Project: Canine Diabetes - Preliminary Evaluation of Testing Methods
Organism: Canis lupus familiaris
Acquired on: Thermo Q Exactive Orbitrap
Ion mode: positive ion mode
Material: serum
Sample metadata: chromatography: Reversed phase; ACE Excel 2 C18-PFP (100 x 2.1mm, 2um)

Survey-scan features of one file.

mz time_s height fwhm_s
558.4209 690 2.0e5 10
83.5168 690 1.5e5 5
227.1635 690 7.3e4 5
279.1582 691 3.0e5 3
449.3265 691 2.1e5 10
165.0908 691 1.8e5 4
251.1271 691 1.8e5 3
343.2949 691 1.6e5 3
418.7995 691 8.4e4 8
255.1564 691 7.3e4 3
151.0751 692 2.9e5 5
175.1114 692 9.1e4 3
427.3131 692 2.1e5 11
169.1583 693 3.0e5 6
197.1531 693 1.1e5 5
262.1771 693 1.0e5 3
272.2213 693 7.6e4 3
73.0642 694 1.9e5 2
514.3945 695 2.3e5 9
405.3004 695 1.5e5 13
588.4128 695 8.5e4 8
73.0647 696 9.6e5 3
89.0081 696 2.8e5 3
137.1322 696 1.2e5 5
396.7866 696 8.4e4 11
792.5665 696 7.7e4 11
311.2184 696 4.1e5 4
102.0064 696 2.5e5 10
95.0438 696 2.3e5 91
184.6087 696 2.1e5 4
164.0955 696 1.6e5 3
73.5316 696 1.3e5 64
183.1376 696 8.2e4 13
169.1219 697 1.8e5 6
182.1172 697 1.5e5 3
566.3999 697 1.2e5 9
748.5411 698 1.4e5 11
226.1268 699 2.3e5 5
348.2733 699 2.2e5 5
255.1582 699 9.9e4 3
213.6001 699 8.4e4 5
214.6003 699 8.1e4 5
313.2364 699 8.1e5 4
522.3739 699 2.0e5 9
544.3858 699 1.5e5 10
185.1160 699 1.1e5 6
387.1668 699 7.6e4 3
348.2007 700 6.5e5 3
353.1561 700 3.2e5 3
470.3677 700 2.7e5 8
225.1479 700 1.7e5 4
113.0593 700 1.7e5 4
99.0138 700 1.3e5 22
104.1067 700 1.2e5 8
513.8605 700 7.7e4 9
500.3601 701 2.8e5 11
540.3651 701 1.6e5 6
491.8468 701 9.1e4 10
704.5154 702 1.7e5 10
639.4459 703 9.1e4 8
469.8340 704 1.1e5 11
447.3099 705 1.5e5 3
617.4300 705 1.1e5 8
478.3473 706 3.4e5 11
92.5031 706 8.9e4 24
480.8253 706 7.5e4 10
456.3341 707 3.8e5 10
102.0611 707 2.4e5 29
660.4885 707 2.0e5 10
213.1480 707 1.5e5 4
447.8208 707 1.2e5 9
458.8118 707 9.6e4 11
304.1747 708 7.6e5 3
113.0594 708 5.0e5 4
595.4207 708 2.0e5 9
456.8358 709 2.0e5 12
89.5066 710 8.1e5 5
426.3415 710 1.6e5 6
83.5168 710 1.5e5 21
425.8078 710 1.4e5 11
573.4064 711 2.3e5 9
616.4625 711 2.2e5 10
436.7989 711 1.1e5 10
209.1532 711 1.8e5 3
564.8939 711 7.9e4 10
850.6088 711 7.3e4 10
434.3210 712 4.1e5 11
551.3943 712 2.5e5 11
542.8813 712 8.5e4 12
214.0891 713 2.3e5 4
188.0614 713 1.6e5 2
223.1688 714 8.6e4 6
482.3681 714 3.4e5 6
412.3077 714 3.0e5 11
242.2108 714 9.2e4 14
89.0081 715 2.9e5 11
367.3309 715 1.3e5 3
403.7944 715 1.2e5 10
520.8679 715 1.2e5 12
529.3813 716 3.8e5 11
572.4362 716 2.5e5 9
806.5831 716 1.3e5 11
264.1927 716 1.1e5 13
668.4680 716 1.0e5 11
414.7851 716 1.0e5 11
531.8592 716 9.7e4 10
177.1270 716 8.2e4 3
169.1583 718 2.0e5 4
762.5559 718 2.0e5 11
646.4547 719 1.4e5 11
509.8465 719 8.9e4 12
498.8549 719 1.6e5 10
89.5066 720 8.3e5 4
507.3683 720 4.2e5 11
624.4416 720 1.9e5 12
763.5628 720 7.5e4 10
490.3416 720 7.3e4 11
91.5044 721 5.9e5 40
602.4281 722 2.3e5 11
94.0650 722 8.1e4 134
317.2795 722 8.0e4 3
488.3349 722 7.7e4 12
476.8421 723 1.9e5 10
593.9147 723 9.2e4 9
485.3552 723 5.1e5 11
70.0125 723 3.3e5 19
528.4099 723 2.5e5 8
296.2553 723 2.4e5 3
718.5301 723 2.3e5 10
604.9055 723 8.4e4 9
485.6787 723 7.3e4 11
89.0081 724 3.1e5 6
185.1532 724 2.9e5 5
487.8328 724 1.4e5 10
219.1375 725 1.0e5 3
209.1894 725 9.9e4 6
197.1894 725 7.7e4 4
463.3420 726 5.1e5 11
580.4157 726 2.8e5 11
697.4886 726 1.2e5 9
181.0856 726 1.1e5 3
277.1791 727 9.4e5 3
230.2472 727 6.4e5 3
262.1431 727 3.9e5 3
454.8285 727 1.7e5 11
675.4677 727 1.0e5 13
582.8927 727 7.6e4 12
446.3154 728 9.6e4 11
571.9021 728 9.5e4 11
328.2109 728 9.2e4 3
113.0705 728 7.9e4 69
465.8199 728 1.3e5 12
156.0417 728 9.3e4 64
534.3755 728 7.7e4 15
558.4022 730 3.7e5 13
216.0958 730 2.6e5 4
674.5042 730 2.4e5 10
333.1664 730 1.8e5 3
549.8887 730 1.5e5 11
560.8798 730 1.1e5 7
171.1376 731 5.8e5 4
441.3288 731 4.7e5 12
209.1531 731 2.7e5 4
186.2212 731 2.6e5 4
653.4622 731 1.9e5 9
153.1271 731 1.8e5 4
290.2683 731 1.4e5 3
342.2629 731 1.1e5 3
92.5031 731 1.1e5 36
538.8669 731 1.0e5 12
864.6236 731 9.0e4 10
424.3018 731 7.4e4 11
89.0081 732 3.5e5 9
432.8153 732 2.0e5 10
227.2000 732 1.6e5 3
443.8066 732 1.2e5 13
135.0801 732 7.7e4 10
536.3895 733 4.5e5 12
527.8756 733 1.4e5 12
309.1687 733 1.2e5 3
108.0808 733 9.4e4 135
631.9505 734 1.6e5 11
484.3833 735 1.5e5 8
633.9270 735 7.6e4 6
514.3762 736 4.4e5 12
419.3155 736 3.3e5 10
376.2009 736 2.2e5 5
631.4451 736 2.1e5 11
630.4775 736 1.9e5 10
505.8628 736 1.5e5 12
410.8020 736 1.5e5 8
516.8536 736 1.4e5 11
820.5983 736 1.4e5 11
421.7931 736 9.1e4 10
622.9360 736 8.7e4 9
600.9228 736 7.7e4 12
540.4097 737 2.8e5 6
295.1893 738 7.7e4 3
89.5066 739 9.2e5 7
609.4362 739 2.8e5 9
